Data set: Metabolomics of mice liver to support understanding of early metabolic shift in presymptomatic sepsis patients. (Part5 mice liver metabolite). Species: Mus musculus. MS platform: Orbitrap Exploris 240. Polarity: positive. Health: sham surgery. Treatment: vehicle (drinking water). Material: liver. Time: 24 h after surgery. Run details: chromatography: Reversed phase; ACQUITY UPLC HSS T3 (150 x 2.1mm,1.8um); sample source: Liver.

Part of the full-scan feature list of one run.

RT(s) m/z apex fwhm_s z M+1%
270 651.109 7.9e4 2 - -
271 249.108 6.9e5 2 - -
271 289.150 1.3e5 2 - -
271 274.187 1.0e5 3 - -
271 114.066 9.6e4 23 - -
272 282.120 6.3e5 3 1 11
272 377.197 4.7e5 3 - -
272 204.134 3.0e5 3 - -
273 262.153 1.0e6 2 2 26
273 247.129 6.9e5 3 1 15
273 187.108 5.4e5 3 - -
273 276.101 5.1e5 4 - -
273 523.299 2.0e5 3 - -
273 322.107 1.8e5 3 - -
273 154.025 1.7e5 3 - -
273 208.653 1.0e5 3 - -
273 370.901 8.4e4 3 - -
274 175.023 4.7e5 4 - -
274 252.965 2.1e5 3 - -
274 317.218 1.6e5 3 - -
274 352.890 8.9e4 3 - -
274 397.219 3.4e5 3 - -
274 360.188 8.5e4 3 - -
275 104.071 6.7e5 2 - -
275 310.140 3.9e5 3 - -
275 262.140 3.6e5 3 - -
275 229.118 2.1e5 3 - -
275 143.081 8.3e4 3 - -
275 290.135 7.8e4 3 - -
276 511.128 9.6e5 2 - -
276 344.147 7.8e5 3 1 13
276 283.129 3.2e5 3 - -
276 345.002 3.1e5 3 1 10
277 283.033 3.6e5 3 - -
277 133.050 2.6e5 3 - -
277 217.118 1.7e5 3 - -
277 444.926 1.7e5 3 - -
277 114.066 8.5e4 5 - -
277 154.123 7.8e4 3 - -
277 221.095 6.6e5 3 - -
277 90.055 4.1e5 2 - -
277 219.098 2.2e5 3 - -
277 130.050 1.4e5 3 - -
277 150.058 1.3e5 3 1 13
277 292.143 1.0e5 3 - -
277 277.103 8.0e4 3 - -
278 248.653 1.2e5 2 - -
278 222.656 9.0e4 4 - -
279 118.086 9.8e5 7 - -
279 278.117 3.4e5 4 - -
279 232.129 3.3e5 2 - -
279 74.096 2.8e5 9 1 5
279 214.119 2.8e5 3 - -
279 215.103 2.5e5 4 - -
279 288.144 9.7e4 4 - -
279 338.182 7.6e5 3 1 15
279 247.129 6.8e5 3 - -
279 210.112 1.7e5 8 - -
279 86.060 1.6e5 5 - -
279 136.062 1.1e5 20 - -
280 338.075 4.2e5 3 - -
280 196.181 2.3e5 3 - -
281 204.134 2.6e5 3 - -
282 359.204 3.0e5 3 - -
282 252.123 1.6e5 12 - -
282 303.166 1.3e5 3 - -
282 377.203 1.2e5 2 - -
282 88.968 1.1e5 22 - -
283 202.004 2.4e5 5 - -
283 96.044 1.8e5 35 - -
283 204.002 1.0e5 5 - -
283 121.954 7.9e4 31 - -
283 260.197 4.9e5 3 1 16
283 347.028 3.3e5 3 - -
283 345.028 3.1e5 3 - -
283 79.042 2.3e5 3 - -
283 222.980 2.0e5 3 - -
283 119.959 1.7e5 126 - -
283 145.037 1.7e5 3 - -
283 240.991 1.6e5 3 - -
283 386.921 1.6e5 3 - -
283 349.023 1.4e5 3 - -
283 368.910 1.2e5 3 - -
283 88.968 1.0e5 3 - -
284 215.139 7.1e5 4 1 10
284 250.144 1.4e5 9 - -
285 294.181 1.0e6 3 1 13
285 251.106 2.9e5 3 - -
285 123.092 1.0e5 22 - -
287 300.084 1.0e6 3 1 9
287 286.187 3.6e5 3 - -
287 202.107 3.4e5 3 - -
287 211.033 2.6e5 3 - -
287 443.801 1.2e5 3 - -
288 303.145 5.8e5 4 1 17
288 69.045 4.6e5 29 - -
288 233.113 3.2e5 3 - -
288 166.072 1.3e5 4 - -
288 339.059 5.2e5 3 - -
288 112.051 1.4e5 3 - -
288 217.068 1.1e5 13 - -
288 97.028 8.8e4 3 - -
289 236.128 3.3e5 11 1 13
289 72.044 2.2e5 4 - -
289 126.066 2.1e5 3 - -
289 114.055 1.9e5 4 - -
289 408.711 1.4e5 2 2 45
289 290.135 1.2e5 3 - -
290 118.086 1.0e6 20 - -
290 264.101 1.1e5 4 - -
290 177.076 7.9e4 11 - -
290 156.138 1.8e5 3 - -
291 238.093 4.4e5 3 - -
291 318.177 2.8e5 2 - -
291 215.103 2.3e5 3 - -
291 260.075 1.4e5 3 - -
291 260.149 9.5e4 2 - -
292 252.159 9.0e5 9 1 16
292 222.656 1.1e5 2 - -
293 205.118 4.9e5 3 - -
293 429.112 9.9e4 4 - -
293 407.130 8.3e4 4 - -
294 217.057 7.1e5 3 - -
294 174.051 5.7e5 3 - -
294 254.038 4.0e5 4 - -
294 287.039 2.6e5 4 - -
295 164.057 6.2e5 4 - -
295 186.039 9.8e4 3 - -
295 165.041 4.2e5 3 - -
295 251.064 2.9e5 3 - -
295 113.035 1.8e5 3 - -
296 80.049 7.7e5 111 - -
296 260.197 6.5e5 3 - -
296 154.050 6.2e5 3 - -
296 175.048 3.5e5 3 - -
296 238.144 2.9e5 15 - -
296 168.066 1.8e5 3 - -
296 166.050 1.5e5 3 - -
296 117.055 1.3e5 16 - -
297 253.118 3.2e5 3 - -
297 74.060 2.5e5 53 - -
297 356.745 8.0e4 3 - -
298 320.170 4.9e5 3 1 13
298 178.123 1.3e5 11 - -
298 176.092 2.7e5 3 - -
298 231.134 1.5e5 3 - -
298 482.236 1.1e5 3 - -
299 154.086 2.2e5 3 - -
299 445.241 1.9e5 3 3 69
300 239.103 4.7e5 3 - -
300 385.129 2.7e5 3 - -
300 244.129 1.7e5 3 - -
300 478.108 1.3e5 3 - -
300 655.170 1.2e5 3 - -
300 117.959 9.8e5 19 - -
300 86.096 7.4e5 3 - -
300 161.032 5.8e5 3 - -
300 140.034 4.9e5 3 - -
300 122.024 2.1e5 3 - -
300 246.206 1.0e5 3 - -
300 149.961 9.1e4 138 - -
301 469.097 4.9e5 2 - -
301 268.104 4.2e5 3 - -
301 593.194 2.1e5 3 1 30
301 263.124 1.3e5 3 - -
302 531.066 1.5e5 3 - -
302 257.113 1.1e5 2 - -
302 379.753 9.6e5 3 2 35
302 529.225 8.0e5 2 - -
302 276.144 5.5e5 3 - -
302 699.222 3.9e5 3 - -
302 471.220 3.3e5 2 - -
302 446.272 3.1e5 3 - -
302 721.203 2.2e5 3 1 29
302 359.240 1.6e5 4 - -
302 387.271 1.5e5 3 - -
302 187.108 1.2e5 3 - -
302 159.013 1.2e5 99 - -
303 575.125 1.0e6 3 1 25
303 138.043 6.9e5 3 - -
303 369.013 5.6e5 3 1 12
303 599.090 4.5e5 3 1 23
303 153.066 4.1e5 3 - -
303 313.126 3.1e5 3 - -
303 444.229 1.4e5 3 - -
303 457.154 1.3e5 3 - -
303 513.181 8.7e4 3 - -
303 400.031 8.2e4 3 - -
304 274.176 3.7e5 3 1 19
304 217.118 3.1e5 3 - -
304 201.123 2.3e5 3 - -
304 542.623 2.2e5 3 3 65
304 288.144 2.2e5 2 - -
304 417.246 1.5e5 3 - -
304 240.144 1.1e5 13 - -
304 159.028 8.4e4 5 - -
304 147.076 7.8e4 3 - -
305 223.118 1.1e6 22 1 11
305 348.036 1.1e5 3 - -
305 130.050 8.8e4 5 - -
